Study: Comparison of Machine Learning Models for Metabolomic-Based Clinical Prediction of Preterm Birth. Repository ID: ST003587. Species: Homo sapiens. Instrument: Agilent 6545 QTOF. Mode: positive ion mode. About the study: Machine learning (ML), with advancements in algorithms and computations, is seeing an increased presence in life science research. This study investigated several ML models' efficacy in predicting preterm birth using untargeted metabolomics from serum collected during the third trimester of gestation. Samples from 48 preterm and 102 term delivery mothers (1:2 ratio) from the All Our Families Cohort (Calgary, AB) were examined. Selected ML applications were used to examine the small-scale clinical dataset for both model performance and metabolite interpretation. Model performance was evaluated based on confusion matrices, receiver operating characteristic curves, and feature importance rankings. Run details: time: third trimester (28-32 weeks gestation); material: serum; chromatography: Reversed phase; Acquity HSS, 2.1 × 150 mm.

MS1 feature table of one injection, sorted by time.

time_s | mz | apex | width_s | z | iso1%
258 | 269.098 | 4.8e2 | 6 | - | -
258 | 273.130 | 1.0e3 | 3 | - | -
258 | 152.070 | 6.2e2 | 3 | - | -
258 | 135.080 | 6.1e2 | 4 | - | -
258 | 194.115 | 5.3e2 | 5 | - | -
258 | 752.435 | 5.2e2 | 53 | - | -
258 | 889.513 | 5.1e2 | 14 | - | -
258 | 653.368 | 2.0e3 | 18 | - | -
258 | 227.088 | 1.9e3 | 4 | - | -
258 | 372.219 | 8.4e2 | 9 | 2 | 42
258 | 498.275 | 6.6e2 | 24 | - | -
258 | 215.022 | 6.2e2 | 6 | - | -
258 | 880.502 | 5.6e2 | 12 | - | -
258 | 319.165 | 5.3e2 | 8 | - | -
259 | 737.419 | 2.8e3 | 20 | 1 | 36
259 | 234.110 | 2.6e3 | 3 | - | -
259 | 765.418 | 1.2e3 | 23 | - | -
259 | 923.526 | 1.0e3 | 12 | - | -
259 | 169.085 | 8.8e2 | 5 | - | -
259 | 450.742 | 6.3e2 | 12 | 2 | 58
259 | 636.346 | 5.0e2 | 25 | - | -
259 | 781.444 | 2.1e3 | 15 | - | -
259 | 552.313 | 1.5e3 | 6 | - | -
259 | 876.488 | 9.1e2 | 15 | - | -
259 | 313.152 | 5.0e2 | 3 | - | -
259 | 363.197 | 3.0e3 | 4 | - | -
259 | 400.219 | 1.6e3 | 13 | - | -
259 | 432.278 | 9.3e2 | 3 | - | -
259 | 706.395 | 6.3e2 | 15 | - | -
259 | 254.136 | 6.2e2 | 4 | - | -
259 | 210.044 | 5.4e2 | 5 | - | -
259 | 397.243 | 4.6e2 | 2 | - | -
260 | 267.120 | 1.8e3 | 5 | - | -
260 | 456.248 | 1.0e3 | 5 | 1 | 36
260 | 271.114 | 8.6e2 | 4 | - | -
260 | 441.738 | 8.2e2 | 11 | - | -
260 | 574.356 | 6.2e2 | 7 | - | -
260 | 418.229 | 5.9e2 | 20 | - | -
260 | 560.311 | 6.1e2 | 13 | - | -
260 | 825.470 | 5.3e2 | 20 | - | -
260 | 209.114 | 5.0e2 | 3 | - | -
261 | 174.068 | 1.3e3 | 3 | - | -
261 | 214.105 | 1.2e3 | 3 | - | -
261 | 386.203 | 1.0e3 | 4 | - | -
261 | 275.139 | 8.7e2 | 4 | - | -
261 | 196.050 | 5.1e2 | 4 | - | -
261 | 179.067 | 7.8e2 | 6 | - | -
261 | 456.253 | 7.8e2 | 1 | - | -
262 | 154.086 | 2.8e3 | 3 | - | -
262 | 430.747 | 7.1e2 | 13 | 2 | 61
262 | 779.432 | 6.3e2 | 25 | - | -
262 | 189.050 | 5.2e2 | 5 | - | -
262 | 196.094 | 2.7e3 | 4 | - | -
262 | 862.495 | 1.9e3 | 13 | 1 | 28
262 | 136.075 | 6.7e2 | 6 | - | -
262 | 447.734 | 5.3e2 | 12 | - | -
262 | 247.141 | 5.3e2 | 4 | - | -
262 | 817.462 | 4.8e2 | 30 | - | -
262 | 446.726 | 4.6e2 | 12 | - | -
263 | 419.756 | 1.4e3 | 12 | 2 | 57
263 | 114.091 | 8.7e2 | 4 | - | -
263 | 243.119 | 6.8e2 | 5 | - | -
263 | 583.310 | 5.8e2 | 10 | - | -
263 | 528.289 | 5.7e2 | 20 | 2 | 64
263 | 333.150 | 5.0e2 | 3 | - | -
263 | 620.340 | 8.2e2 | 19 | - | -
263 | 217.099 | 5.2e2 | 3 | - | -
263 | 120.055 | 4.7e2 | 2 | - | -
263 | 160.957 | 4.6e2 | 49 | - | -
263 | 213.110 | 2.4e3 | 4 | - | -
263 | 303.140 | 2.1e3 | 7 | 1 | 17
263 | 782.448 | 7.5e2 | 38 | - | -
263 | 438.739 | 5.4e2 | 12 | - | -
264 | 764.436 | 2.2e3 | 16 | - | -
264 | 166.122 | 1.2e3 | 3 | - | -
264 | 427.753 | 7.7e2 | 11 | - | -
264 | 239.088 | 3.0e3 | 13 | 1 | 12
264 | 497.272 | 2.1e3 | 23 | - | -
264 | 451.213 | 8.8e2 | 3 | - | -
264 | 721.388 | 6.7e2 | 4 | - | -
264 | 525.268 | 4.6e2 | 12 | - | -
264 | 161.057 | 1.5e3 | 3 | - | -
264 | 816.460 | 1.0e3 | 13 | - | -
264 | 235.069 | 6.4e2 | 3 | - | -
264 | 584.265 | 5.6e2 | 9 | - | -
265 | 209.078 | 2.2e3 | 12 | - | -
265 | 284.146 | 1.2e3 | 3 | - | -
265 | 377.177 | 7.3e2 | 4 | - | -
265 | 428.255 | 4.8e2 | 11 | - | -
266 | 501.293 | 2.2e3 | 10 | 1 | 15
266 | 478.308 | 1.1e3 | 10 | - | -
266 | 380.253 | 5.2e2 | 4 | - | -
266 | 111.116 | 4.5e2 | 3 | - | -
266 | 223.093 | 3.1e3 | 7 | 1 | 13
266 | 475.290 | 1.5e3 | 13 | 1 | 21
266 | 486.281 | 1.2e3 | 11 | - | -
266 | 506.277 | 1.0e3 | 16 | - | -
266 | 663.381 | 9.4e2 | 10 | - | -
266 | 225.073 | 1.5e3 | 5 | - | -
266 | 183.101 | 7.4e2 | 5 | - | -
266 | 503.268 | 4.8e2 | 12 | - | -
267 | 746.418 | 9.1e2 | 10 | 1 | 56
267 | 497.774 | 8.4e2 | 14 | - | -
267 | 171.099 | 8.9e2 | 4 | - | -
267 | 460.284 | 4.8e2 | 22 | - | -
267 | 420.733 | 4.6e2 | 4 | - | -
267 | 263.115 | 6.5e2 | 3 | - | -
267 | 253.154 | 6.0e2 | 3 | - | -
268 | 191.067 | 2.6e3 | 4 | - | -
268 | 973.562 | 1.4e3 | 13 | 1 | 29
268 | 253.104 | 1.4e3 | 8 | - | -
268 | 303.166 | 8.6e2 | 14 | - | -
268 | 248.125 | 5.7e2 | 3 | - | -
268 | 649.368 | 4.9e2 | 8 | - | -
268 | 989.565 | 3.1e3 | 12 | 1 | 52
268 | 514.306 | 1.8e3 | 13 | 1 | 20
268 | 258.130 | 1.2e3 | 9 | - | -
268 | 483.286 | 7.5e2 | 10 | - | -
268 | 615.847 | 5.4e2 | 28 | - | -
268 | 177.050 | 4.6e2 | 3 | - | -
268 | 343.216 | 4.5e2 | 7 | - | -
268 | 257.099 | 2.7e3 | 4 | 1 | 10
268 | 506.778 | 5.5e2 | 13 | - | -
268 | 219.062 | 5.1e2 | 6 | - | -
269 | 209.115 | 9.6e2 | 5 | - | -
269 | 476.299 | 7.8e2 | 3 | - | -
269 | 505.273 | 6.2e2 | 22 | 2 | 55
269 | 212.118 | 5.9e2 | 3 | - | -
269 | 666.380 | 7.1e2 | 23 | - | -
269 | 285.129 | 6.9e2 | 6 | - | -
269 | 433.279 | 6.0e2 | 5 | - | -
269 | 254.174 | 5.2e2 | 5 | - | -
269 | 502.260 | 5.1e2 | 11 | - | -
269 | 217.105 | 5.0e2 | 6 | - | -
269 | 486.782 | 6.1e2 | 12 | - | -
269 | 126.091 | 4.5e2 | 3 | - | -
270 | 267.120 | 1.9e3 | 4 | - | -
270 | 892.512 | 1.5e3 | 16 | - | -
270 | 876.504 | 7.3e2 | 18 | - | -
270 | 583.824 | 6.4e2 | 12 | - | -
270 | 223.153 | 6.0e2 | 4 | - | -
270 | 174.128 | 2.8e3 | 8 | 1 | 13
270 | 185.128 | 1.9e3 | 3 | - | -
270 | 241.104 | 1.7e3 | 5 | - | -
270 | 407.223 | 1.6e3 | 3 | - | -
270 | 475.791 | 8.2e2 | 12 | - | -
270 | 254.135 | 1.3e3 | 3 | - | -
270 | 240.179 | 1.3e3 | 3 | - | -
270 | 494.273 | 7.2e2 | 12 | 2 | 49
270 | 289.154 | 5.5e2 | 6 | - | -
270 | 179.067 | 4.6e2 | 5 | - | -
270 | 404.750 | 4.6e2 | 12 | - | -
270 | 257.980 | 4.5e2 | 6 | - | -
271 | 120.080 | 2.0e3 | 4 | - | -
271 | 848.487 | 1.7e3 | 22 | 1 | 52
271 | 175.074 | 1.5e3 | 3 | - | -
271 | 511.287 | 1.3e3 | 18 | 1 | 41
271 | 542.314 | 6.7e2 | 12 | - | -
271 | 301.151 | 5.8e2 | 5 | - | -
271 | 552.806 | 1.8e3 | 12 | 2 | 78
271 | 875.504 | 1.8e3 | 17 | - | -
271 | 561.811 | 1.4e3 | 11 | 2 | 52
271 | 893.516 | 7.3e2 | 40 | - | -
271 | 194.115 | 7.3e2 | 4 | - | -
271 | 344.193 | 8.8e2 | 4 | - | -
271 | 927.528 | 7.0e2 | 16 | 1 | 68
271 | 91.504 | 6.5e2 | 59 | - | -
271 | 987.563 | 6.2e2 | 34 | - | -
272 | 694.379 | 5.5e2 | 11 | - | -
272 | 890.501 | 5.4e2 | 31 | - | -
272 | 207.098 | 9.9e2 | 9 | - | -
272 | 398.750 | 4.5e2 | 12 | - | -
272 | 608.340 | 2.4e3 | 19 | - | -
272 | 530.824 | 1.4e3 | 11 | - | -
272 | 541.815 | 1.0e3 | 12 | 1 | 39
272 | 191.029 | 5.2e2 | 3 | - | -
273 | 959.555 | 1.2e3 | 23 | - | -
273 | 731.408 | 7.6e2 | 16 | - | -
273 | 504.278 | 5.9e2 | 17 | - | -
273 | 560.806 | 6.8e2 | 14 | - | -
273 | 857.487 | 6.3e2 | 12 | - | -
273 | 549.807 | 5.5e2 | 13 | 2 | 76
273 | 553.810 | 5.3e2 | 13 | 2 | 53
273 | 495.240 | 5.1e2 | 3 | - | -
273 | 123.044 | 4.8e2 | 3 | - | -
274 | 985.570 | 2.3e3 | 14 | 1 | 62
274 | 623.354 | 5.8e2 | 23 | - | -
274 | 289.159 | 4.9e2 | 3 | - | -
274 | 313.664 | 1.1e3 | 4 | - | -
274 | 608.841 | 1.1e3 | 14 | 2 | 76
274 | 639.358 | 6.9e2 | 16 | 2 | 72
274 | 597.850 | 6.0e2 | 12 | - | -
274 | 188.128 | 5.1e2 | 4 | - | -
274 | 561.306 | 5.0e2 | 11 | - | -
274 | 229.106 | 2.7e3 | 4 | 1 | 12
274 | 248.125 | 1.3e3 | 3 | - | -
274 | 170.118 | 9.9e2 | 4 | - | -
274 | 596.289 | 5.3e2 | 3 | - | -
274 | 858.484 | 4.6e2 | 18 | - | -
275 | 269.098 | 2.7e3 | 3 | 1 | 13
275 | 386.204 | 2.5e3 | 5 | 1 | 20
275 | 182.096 | 1.4e3 | 4 | - | -
275 | 531.325 | 8.6e2 | 12 | - | -
275 | 163.549 | 6.9e2 | 3 | - | -
275 | 617.345 | 1.4e3 | 14 | 2 | 61
275 | 258.111 | 1.2e3 | 4 | 1 | 22
275 | 224.127 | 8.6e2 | 4 | - | -
275 | 476.267 | 7.1e2 | 13 | - | -
275 | 314.164 | 5.7e2 | 3 | - | -
275 | 253.140 | 5.1e2 | 7 | - | -
275 | 358.209 | 1.3e3 | 4 | - | -
275 | 213.072 | 1.0e3 | 3 | - | -
275 | 129.090 | 6.6e2 | 8 | - | -
275 | 695.333 | 6.3e2 | 4 | 1 | 57
275 | 605.341 | 6.0e2 | 14 | - | -
275 | 230.211 | 4.5e2 | 2 | - | -
275 | 490.294 | 4.5e2 | 6 | - | -
276 | 294.690 | 1.5e3 | 4 | 2 | 46
276 | 777.448 | 7.2e2 | 20 | - | -
276 | 273.130 | 1.0e3 | 7 | - | -
276 | 616.341 | 7.8e2 | 21 | 2 | 71
276 | 196.096 | 6.2e2 | 6 | - | -
276 | 586.859 | 7.9e2 | 11 | - | -
276 | 283.163 | 5.5e2 | 2 | - | -
277 | 257.135 | 1.4e3 | 4 | - | -
277 | 559.813 | 6.5e2 | 16 | - | -
277 | 123.081 | 4.8e2 | 6 | - | -
277 | 402.235 | 2.5e3 | 4 | 1 | 17
277 | 520.330 | 5.3e2 | 2 | - | -
277 | 227.088 | 4.8e2 | 12 | - | -
277 | 594.856 | 4.5e2 | 9 | - | -
277 | 209.078 | 2.5e3 | 5 | 1 | 11
277 | 347.166 | 1.4e3 | 7 | - | -
277 | 199.131 | 6.8e2 | 4 | - | -
278 | 255.119 | 1.7e3 | 5 | - | -
278 | 117.549 | 1.1e3 | 4 | - | -
278 | 128.106 | 8.2e2 | 5 | - | -
278 | 104.044 | 5.1e2 | 3 | - | -
278 | 193.084 | 2.5e3 | 4 | 1 | 11
278 | 586.358 | 1.2e3 | 13 | - | -
278 | 331.209 | 8.8e2 | 3 | - | -
278 | 265.103 | 7.8e2 | 17 | - | -
278 | 694.892 | 6.3e2 | 15 | - | -
278 | 239.070 | 7.2e2 | 3 | - | -
278 | 454.284 | 5.3e2 | 11 | - | -
278 | 587.351 | 5.3e2 | 10 | - | -
278 | 673.882 | 5.1e2 | 14 | - | -
279 | 249.109 | 2.3e3 | 6 | 1 | 20
279 | 150.089 | 7.8e2 | 4 | - | -
279 | 968.554 | 4.9e2 | 14 | - | -
279 | 221.078 | 2.8e3 | 4 | - | -
279 | 239.088 | 1.7e3 | 4 | - | -
279 | 225.073 | 1.6e3 | 4 | - | -
279 | 203.044 | 1.5e3 | 3 | - | -
279 | 475.324 | 1.3e3 | 3 | 1 | 23
279 | 615.346 | 7.1e2 | 17 | - | -
279 | 774.449 | 5.9e2 | 17 | - | -
279 | 568.817 | 5.1e2 | 16 | - | -
279 | 211.142 | 6.0e2 | 4 | - | -
279 | 695.394 | 5.7e2 | 21 | 2 | 47
279 | 660.874 | 5.1e2 | 13 | - | -
279 | 237.072 | 4.7e2 | 3 | - | -
279 | 192.101 | 4.6e2 | 3 | - | -
280 | 469.277 | 1.1e3 | 6 | 1 | 35
280 | 642.392 | 7.2e2 | 12 | - | -
280 | 931.544 | 7.0e2 | 14 | - | -
280 | 805.449 | 6.1e2 | 13 | - | -
280 | 451.249 | 9.1e2 | 4 | - | -
280 | 842.476 | 6.7e2 | 15 | - | -
280 | 652.882 | 6.3e2 | 12 | - | -
280 | 135.080 | 5.3e2 | 4 | - | -
280 | 663.874 | 1.6e3 | 13 | 2 | 97
280 | 672.879 | 1.3e3 | 12 | - | -
280 | 465.280 | 4.7e2 | 14 | - | -
280 | 661.374 | 4.7e2 | 15 | - | -
281 | 243.113 | 8.2e2 | 4 | - | -
281 | 205.044 | 8.1e2 | 3 | - | -
281 | 183.062 | 2.5e3 | 3 | - | -
281 | 641.891 | 9.4e2 | 10 | - | -
281 | 233.115 | 7.0e2 | 3 | - | -
281 | 400.219 | 5.2e2 | 5 | - | -
281 | 120.531 | 4.5e2 | 3 | - | -
281 | 622.355 | 9.7e2 | 21 | - | -
281 | 527.315 | 5.5e2 | 24 | - | -
282 | 664.877 | 6.7e2 | 13 | - | -
282 | 281.102 | 4.8e2 | 5 | - | -
282 | 91.504 | 4.5e2 | 7 | - | -
282 | 291.080 | 1.3e3 | 4 | - | -
282 | 673.380 | 1.1e3 | 13 | 1 | 28
282 | 369.197 | 6.2e2 | 14 | - | -
282 | 285.005 | 5.0e2 | 3 | - | -
282 | 708.917 | 5.0e2 | 11 | - | -
282 | 716.908 | 4.5e2 | 10 | 2 | 60
283 | 719.408 | 2.1e3 | 16 | 1 | 54
283 | 143.036 | 1.8e3 | 3 | - | -
283 | 350.224 | 1.4e3 | 13 | 2 | 54
283 | 257.136 | 1.2e3 | 4 | - | -
283 | 531.801 | 7.7e2 | 13 | 2 | 73
283 | 805.960 | 7.2e2 | 11 | 2 | 114
283 | 515.208 | 5.5e2 | 2 | - | -
283 | 266.092 | 5.3e2 | 1 | - | -
283 | 267.120 | 2.7e3 | 3 | 1 | 15
283 | 213.073 | 2.1e3 | 3 | - | -
283 | 784.449 | 1.4e3 | 11 | 1 | 25
283 | 699.440 | 1.4e3 | 12 | 1 | 39
283 | 471.736 | 1.2e3 | 4 | 2 | 61
283 | 727.410 | 1.0e3 | 15 | 2 | 73
283 | 783.444 | 8.3e2 | 12 | - | -
283 | 261.156 | 7.3e2 | 3 | - | -
283 | 285.064 | 7.2e2 | 3 | - | -
283 | 211.057 | 7.0e2 | 4 | - | -
283 | 679.886 | 6.4e2 | 15 | 2 | 94
283 | 143.117 | 5.5e2 | 3 | - | -
283 | 726.916 | 5.5e2 | 23 | - | -
283 | 264.143 | 4.7e2 | 2 | - | -
283 | 283.007 | 4.7e2 | 3 | - | -
283 | 728.413 | 1.8e3 | 10 | 2 | 72
283 | 283.151 | 1.7e3 | 6 | - | -
283 | 789.463 | 1.1e3 | 18 | - | -
283 | 559.263 | 1.0e3 | 2 | 1 | 30
283 | 189.058 | 7.9e2 | 4 | - | -
283 | 734.421 | 7.4e2 | 16 | 2 | 45
283 | 838.978 | 7.1e2 | 13 | - | -
283 | 916.518 | 5.6e2 | 12 | - | -
283 | 716.408 | 5.1e2 | 15 | - | -
283 | 904.511 | 4.9e2 | 27 | - | -
283 | 624.853 | 4.5e2 | 14 | - | -
284 | 103.054 | 2.2e3 | 3 | - | -
284 | 719.910 | 1.5e3 | 9 | 2 | 74
284 | 774.942 | 1.4e3 | 11 | 2 | 113
284 | 750.425 | 9.3e2 | 12 | 2 | 68
284 | 671.876 | 8.5e2 | 17 | 2 | 84
284 | 283.114 | 7.7e2 | 8 | - | -
284 | 670.881 | 6.9e2 | 12 | 2 | 105
284 | 569.313 | 2.8e3 | 3 | 1 | 24
284 | 729.417 | 6.1e2 | 13 | - | -
284 | 357.117 | 5.7e2 | 3 | - | -
284 | 733.423 | 7.8e2 | 24 | - | -
284 | 960.556 | 6.8e2 | 24 | - | -
284 | 735.921 | 5.6e2 | 12 | - | -
284 | 432.245 | 4.6e2 | 20 | - | -
285 | 783.947 | 1.6e3 | 10 | 1 | 53
285 | 782.945 | 9.2e2 | 13 | - | -
285 | 219.098 | 9.1e2 | 3 | - | -
285 | 697.424 | 7.9e2 | 13 | 2 | 69
285 | 845.489 | 6.9e2 | 23 | - | -
285 | 587.836 | 6.3e2 | 12 | - | -
285 | 753.455 | 5.4e2 | 13 | - | -
285 | 953.542 | 4.8e2 | 17 | - | -
285 | 383.130 | 2.7e3 | 4 | - | -
285 | 726.415 | 8.4e2 | 12 | - | -
286 | 238.143 | 8.9e2 | 3 | - | -
286 | 216.099 | 6.7e2 | 4 | - | -
286 | 343.135 | 6.3e2 | 3 | - | -
286 | 763.949 | 4.6e2 | 12 | - | -
286 | 789.951 | 4.5e2 | 17 | - | -
286 | 587.336 | 8.6e2 | 11 | 1 | 43
286 | 427.740 | 7.2e2 | 16 | 2 | 55
286 | 781.949 | 7.1e2 | 13 | - | -
286 | 643.371 | 6.7e2 | 14 | 2 | 51
286 | 861.996 | 6.2e2 | 12 | - | -
286 | 657.840 | 4.5e2 | 4 | - | -
287 | 677.397 | 3.2e3 | 10 | 1 | 39
287 | 592.345 | 1.3e3 | 6 | 1 | 41
287 | 361.148 | 5.3e2 | 5 | - | -
287 | 525.739 | 4.7e2 | 3 | - | -
287 | 663.386 | 4.6e2 | 15 | - | -
287 | 896.518 | 4.5e2 | 14 | - | -
287 | 502.309 | 4.5e2 | 12 | - | -
287 | 414.235 | 1.2e3 | 20 | 1 | 21
287 | 840.484 | 7.5e2 | 12 | - | -
287 | 253.140 | 6.4e2 | 7 | - | -
287 | 790.456 | 6.4e2 | 19 | 2 | 109
287 | 752.958 | 5.0e2 | 12 | - | -
287 | 218.115 | 4.6e2 | 3 | - | -
287 | 126.091 | 2.5e3 | 3 | - | -
287 | 255.120 | 2.1e3 | 4 | - | -
287 | 830.476 | 1.7e3 | 14 | 2 | 75
287 | 239.088 | 1.2e3 | 4 | - | -
287 | 495.275 | 5.3e2 | 4 | - | -
288 | 839.481 | 1.6e3 | 10 | 2 | 74
288 | 405.758 | 1.5e3 | 11 | - | -
288 | 251.174 | 1.4e3 | 3 | - | -
288 | 273.159 | 5.2e2 | 3 | - | -
288 | 888.515 | 4.9e2 | 38 | - | -
288 | 642.869 | 8.0e2 | 10 | - | -
288 | 896.017 | 6.4e2 | 11 | - | -
288 | 261.065 | 5.4e2 | 3 | - | -
288 | 424.732 | 5.4e2 | 15 | 2 | 72
288 | 808.488 | 4.6e2 | 13 | 2 | 80
288 | 391.192 | 9.7e2 | 6 | - | -
288 | 127.074 | 7.7e2 | 4 | - | -
288 | 416.749 | 7.4e2 | 10 | - | -
288 | 199.094 | 6.0e2 | 4 | - | -
288 | 699.409 | 5.4e2 | 11 | - | -
289 | 685.354 | 1.2e3 | 4 | - | -
289 | 345.150 | 5.6e2 | 5 | - | -
289 | 576.350 | 5.1e2 | 16 | 3 | 100
289 | 211.142 | 4.7e2 | 2 | - | -
289 | 139.075 | 3.1e3 | 3 | - | -
